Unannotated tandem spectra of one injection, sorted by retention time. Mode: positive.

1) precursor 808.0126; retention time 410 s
787.599 (100)
786.592 (77)
788.607 (52)
184.073 (49)
749.505 (13)
625.532 (10)
749.478 (6)
625.506 (5)

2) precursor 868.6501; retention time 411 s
810.594 (100)
868.640 (23)
184.072 (12)

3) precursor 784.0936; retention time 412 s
184.073 (100)
185.075 (6)

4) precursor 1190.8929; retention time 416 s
1190.877 (100)
808.580 (46)
786.599 (38)
809.579 (25)
787.599 (22)
184.072 (6)
749.501 (4)
788.589 (3)
810.607 (2)

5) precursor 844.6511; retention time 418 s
786.598 (100)
844.648 (25)
184.073 (11)

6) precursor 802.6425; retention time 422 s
744.585 (100)
184.073 (67)
185.077 (12)
770.601 (6)
186.077 (5)
769.582 (5)
742.569 (5)
768.583 (4)

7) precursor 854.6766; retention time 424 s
796.616 (100)
184.074 (13)

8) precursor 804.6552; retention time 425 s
746.603 (100)
804.648 (22)
184.072 (15)

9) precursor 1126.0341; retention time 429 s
574.516 (100)
1126.042 (62)

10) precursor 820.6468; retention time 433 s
762.597 (100)
184.073 (45)
580.534 (32)
721.552 (27)
807.633 (9)
579.533 (8)

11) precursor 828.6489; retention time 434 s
828.640 (100)
770.605 (40)
184.073 (19)
385.272 (14)
444.314 (5)
648.610 (4)
729.562 (4)
185.078 (4)
392.285 (3)
769.508 (3)
687.570 (3)
768.519 (3)
810.591 (2)
823.598 (2)
666.632 (2)
823.632 (2)
769.452 (2)
338.273 (2)

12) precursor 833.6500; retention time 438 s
833.645 (100)
774.571 (19)
650.580 (11)

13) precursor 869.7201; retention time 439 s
811.663 (100)
184.073 (18)
869.709 (15)
811.595 (10)

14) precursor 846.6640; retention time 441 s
788.614 (100)
184.074 (13)

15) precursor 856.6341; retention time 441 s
856.641 (100)
798.632 (13)
184.073 (12)
739.625 (4)
757.634 (2)
577.576 (2)
576.572 (1)
738.617 (1)
796.634 (1)
559.565 (1)
797.623 (1)
236.240 (1)

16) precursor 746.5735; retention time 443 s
605.548 (100)
184.073 (17)

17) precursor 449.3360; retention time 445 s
419.310 (100)
449.339 (57)
59.063 (44)
250.250 (15)
162.946 (10)
419.804 (9)
410.307 (9)
416.286 (4)

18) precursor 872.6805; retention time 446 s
814.629 (100)
184.073 (11)

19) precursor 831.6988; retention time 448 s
773.649 (100)
184.073 (48)

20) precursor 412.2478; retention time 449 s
100.112 (100)
412.246 (91)
83.087 (8)
55.061 (7)

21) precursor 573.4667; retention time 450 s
573.466 (100)
59.063 (27)
538.489 (15)
490.271 (3)
300.257 (3)

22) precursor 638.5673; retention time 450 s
638.564 (100)
621.307 (14)
509.188 (6)
575.563 (6)
509.170 (3)
593.567 (3)
551.561 (3)
621.272 (1)
283.267 (1)
88.114 (1)
100.109 (1)

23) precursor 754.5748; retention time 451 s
754.569 (100)
363.287 (23)
613.554 (12)
392.292 (11)
486.295 (3)
307.304 (1)
271.241 (1)
337.270 (1)

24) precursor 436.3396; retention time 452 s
436.339 (100)
149.023 (68)
406.305 (32)
391.291 (25)
391.273 (14)
279.171 (12)
307.174 (11)
167.029 (10)

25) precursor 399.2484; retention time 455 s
399.244 (100)
338.968 (28)
199.071 (26)
381.315 (16)
299.155 (12)
59.064 (6)
381.338 (5)
299.174 (5)
256.973 (2)

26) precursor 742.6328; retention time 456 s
742.629 (100)
184.072 (33)
100.112 (24)
699.486 (14)
337.272 (11)
689.496 (10)
601.502 (8)
641.541 (8)
406.315 (6)
707.499 (5)
164.003 (4)
423.319 (3)
740.228 (3)
120.964 (3)
683.518 (2)
579.544 (2)
83.089 (2)
226.992 (2)

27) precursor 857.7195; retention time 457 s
799.660 (100)
184.072 (19)

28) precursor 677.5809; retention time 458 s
677.574 (100)
579.532 (38)
59.064 (24)

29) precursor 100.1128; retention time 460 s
55.058 (100)
83.088 (80)
100.114 (78)
53.042 (5)

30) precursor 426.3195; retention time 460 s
426.318 (100)
417.311 (15)
162.947 (13)
264.269 (12)
222.020 (3)
100.110 (2)
86.098 (1)
374.371 (1)
247.240 (1)
294.198 (1)
307.209 (1)
184.073 (1)
285.193 (1)
404.332 (1)
411.313 (1)
383.165 (1)

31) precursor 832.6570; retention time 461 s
832.651 (100)
774.630 (34)
184.073 (6)
612.610 (5)
670.631 (4)
630.611 (4)
803.108 (4)
652.632 (2)
773.513 (2)

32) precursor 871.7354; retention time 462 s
813.682 (100)
184.073 (18)
871.730 (13)

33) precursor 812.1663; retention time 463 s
812.158 (100)
809.650 (97)
810.652 (88)
787.667 (78)
184.073 (73)
788.672 (64)
776.592 (23)
751.580 (22)
752.583 (20)
750.569 (19)
777.596 (16)
627.591 (14)
628.591 (13)
652.598 (10)
626.584 (10)
653.604 (10)
185.075 (5)
782.620 (5)

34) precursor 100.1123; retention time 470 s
55.058 (100)
83.088 (79)
100.114 (71)
53.042 (5)

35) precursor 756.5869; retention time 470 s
756.581 (100)
337.273 (35)
420.322 (21)
615.566 (11)
460.279 (3)
184.071 (2)
335.325 (2)
738.573 (2)

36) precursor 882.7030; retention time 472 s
824.648 (100)
882.700 (20)
184.073 (11)
464.341 (9)
822.609 (4)

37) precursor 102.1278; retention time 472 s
102.129 (100)
60.048 (60)
60.085 (19)
58.069 (15)
74.099 (11)
72.083 (2)

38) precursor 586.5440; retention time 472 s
551.499 (100)
313.274 (34)

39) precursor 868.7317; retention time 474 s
810.595 (100)
868.734 (90)
184.075 (28)
838.640 (19)
808.695 (17)
792.679 (14)
835.658 (9)
836.671 (8)
837.635 (6)
792.661 (5)
810.699 (5)
369.348 (5)
630.611 (5)
630.627 (4)

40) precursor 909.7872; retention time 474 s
851.666 (100)
792.668 (33)
810.681 (17)
909.781 (15)
630.614 (15)
850.657 (8)
824.671 (8)
184.073 (7)

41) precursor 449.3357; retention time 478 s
449.337 (100)
59.063 (71)
350.344 (19)
428.807 (7)
420.323 (4)
419.801 (3)

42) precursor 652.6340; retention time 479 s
652.629 (100)
59.063 (13)
576.582 (5)
603.536 (4)
355.278 (3)
339.286 (3)
236.240 (3)
634.609 (2)
519.440 (2)
553.524 (2)
617.541 (2)
635.385 (1)
634.585 (1)
355.300 (1)
565.552 (1)
603.519 (1)
575.495 (1)
535.510 (1)

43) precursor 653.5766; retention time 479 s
59.064 (100)
380.286 (32)
576.553 (20)
354.312 (14)
618.549 (14)
237.235 (11)
576.496 (11)
576.528 (9)
100.110 (8)

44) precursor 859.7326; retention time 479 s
801.684 (100)
184.073 (20)

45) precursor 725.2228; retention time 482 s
725.227 (100)
643.518 (54)
626.609 (31)
666.476 (20)
59.063 (13)
59.072 (7)
626.629 (4)

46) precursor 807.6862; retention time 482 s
807.676 (100)
748.616 (12)
624.622 (4)
748.561 (4)
184.073 (3)
624.567 (2)
748.499 (2)
624.505 (1)
747.519 (1)
600.602 (1)
805.083 (1)

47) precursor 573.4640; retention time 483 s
573.462 (100)
59.063 (38)
415.275 (5)

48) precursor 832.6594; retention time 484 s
832.668 (100)
670.662 (25)
652.649 (11)
669.659 (7)
184.072 (5)
773.510 (5)
651.639 (4)
649.506 (4)
668.654 (3)
650.643 (2)
649.532 (1)

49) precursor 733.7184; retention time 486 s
733.714 (100)
628.597 (44)
616.600 (20)
88.113 (18)
646.611 (16)
634.608 (11)
184.070 (5)
264.266 (5)
592.563 (5)
262.251 (4)
646.571 (3)
598.591 (2)
278.281 (2)
579.538 (2)
548.332 (2)
420.328 (2)
314.278 (2)

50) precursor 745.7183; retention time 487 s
628.598 (100)
646.610 (32)
745.715 (25)
262.253 (10)
264.267 (9)
610.586 (9)

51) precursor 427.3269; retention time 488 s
427.325 (100)
418.318 (21)
162.945 (14)
264.268 (7)
222.015 (6)
295.203 (6)
100.115 (4)
101.113 (4)
88.115 (3)
184.079 (3)
278.283 (3)
376.380 (3)
308.213 (2)
243.138 (2)
373.875 (2)
281.157 (2)
136.927 (2)
367.031 (1)

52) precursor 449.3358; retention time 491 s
449.336 (100)
59.063 (65)
419.336 (19)
410.331 (14)
428.833 (4)

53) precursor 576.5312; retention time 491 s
576.529 (100)
559.378 (49)
447.250 (30)
559.465 (18)
277.210 (12)
531.410 (6)
165.089 (4)
559.541 (4)
149.097 (3)
100.111 (2)

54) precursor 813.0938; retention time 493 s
794.683 (100)
184.074 (64)
632.632 (62)
264.270 (32)
778.604 (24)
810.658 (18)
278.286 (14)
788.634 (14)
810.584 (9)
809.574 (9)
809.640 (9)
650.632 (8)
650.661 (8)
614.618 (8)
787.675 (7)
751.600 (7)
632.665 (6)
185.075 (5)

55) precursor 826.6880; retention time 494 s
815.698 (100)
184.072 (29)
778.606 (20)
654.612 (11)

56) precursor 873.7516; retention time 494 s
815.695 (100)
873.747 (19)
184.073 (17)

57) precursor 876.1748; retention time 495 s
876.167 (100)
837.679 (51)
846.160 (49)
838.682 (34)
817.695 (27)
778.602 (21)
816.622 (17)
184.073 (16)
817.730 (12)
654.611 (12)
779.595 (9)
815.696 (9)
845.672 (6)
556.345 (6)
795.578 (6)
615.398 (5)
851.688 (5)
692.599 (5)

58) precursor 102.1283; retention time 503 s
102.129 (100)
60.048 (38)
58.068 (20)
60.084 (17)
74.099 (14)
72.083 (5)

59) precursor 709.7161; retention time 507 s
709.713 (100)
604.603 (50)
88.114 (27)
622.615 (15)
236.236 (9)
586.597 (4)
610.609 (2)

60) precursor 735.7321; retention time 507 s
735.731 (100)
630.618 (38)
88.114 (19)
648.632 (17)
636.630 (14)
618.622 (8)
264.269 (6)
612.610 (5)
184.075 (3)
600.608 (2)
628.605 (2)

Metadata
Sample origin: Homo sapiens
Treatment: peak exercise
Clinical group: scleroderma with PAH
Method: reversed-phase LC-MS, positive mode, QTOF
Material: plasma
Data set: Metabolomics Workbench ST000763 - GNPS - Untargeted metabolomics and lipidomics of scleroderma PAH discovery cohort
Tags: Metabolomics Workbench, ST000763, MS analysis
